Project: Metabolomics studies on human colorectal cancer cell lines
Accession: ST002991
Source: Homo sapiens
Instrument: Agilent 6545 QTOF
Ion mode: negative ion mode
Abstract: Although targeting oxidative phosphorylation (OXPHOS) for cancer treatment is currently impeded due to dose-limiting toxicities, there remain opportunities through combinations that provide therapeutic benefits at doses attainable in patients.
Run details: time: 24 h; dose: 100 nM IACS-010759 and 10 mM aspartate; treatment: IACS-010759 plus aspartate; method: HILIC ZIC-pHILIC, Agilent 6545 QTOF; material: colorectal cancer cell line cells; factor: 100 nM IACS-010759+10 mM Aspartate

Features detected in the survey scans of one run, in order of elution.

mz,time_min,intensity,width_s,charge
262.144,28.68,2.8e3,57,-
293.196,28.69,6.0e3,7,-
61.989,28.69,4.8e3,9,-
233.039,28.69,2.8e3,6,-
61.998,28.69,2.7e3,7,-
260.129,28.69,2.2e3,26,-
116.942,28.71,8.1e3,5,-
362.000,28.71,8.0e3,3,-
441.124,28.71,7.6e3,4,1
131.006,28.71,7.1e3,5,-
192.911,28.71,6.7e3,5,-
200.985,28.71,4.5e3,3,-
313.929,28.71,4.5e3,9,-
240.178,28.71,4.5e3,9,-
178.994,28.71,4.3e3,6,-
93.047,28.71,4.1e3,4,-
99.926,28.71,4.0e3,8,-
426.078,28.71,3.8e3,8,-
362.021,28.71,3.7e3,3,-
414.124,28.71,3.7e3,7,-
334.543,28.71,3.5e3,3,-
288.908,28.71,3.4e3,3,-
222.983,28.71,3.3e3,3,-
159.892,28.71,2.9e3,3,-
344.062,28.71,2.7e3,3,-
99.938,28.71,2.5e3,5,-
117.929,28.71,2.2e3,5,-
1115.901,28.71,1.9e3,4,-
223.188,28.72,8.3e3,5,-
176.912,28.72,7.2e3,3,-
286.911,28.72,6.9e3,5,-
181.006,28.72,6.1e3,4,-
294.981,28.72,5.9e3,5,-
244.984,28.72,5.8e3,6,-
188.997,28.72,5.5e3,3,-
281.002,28.72,5.1e3,7,-
438.965,28.72,4.8e3,5,-
199.006,28.72,4.8e3,6,-
156.996,28.72,4.2e3,3,-
208.952,28.72,4.0e3,5,-
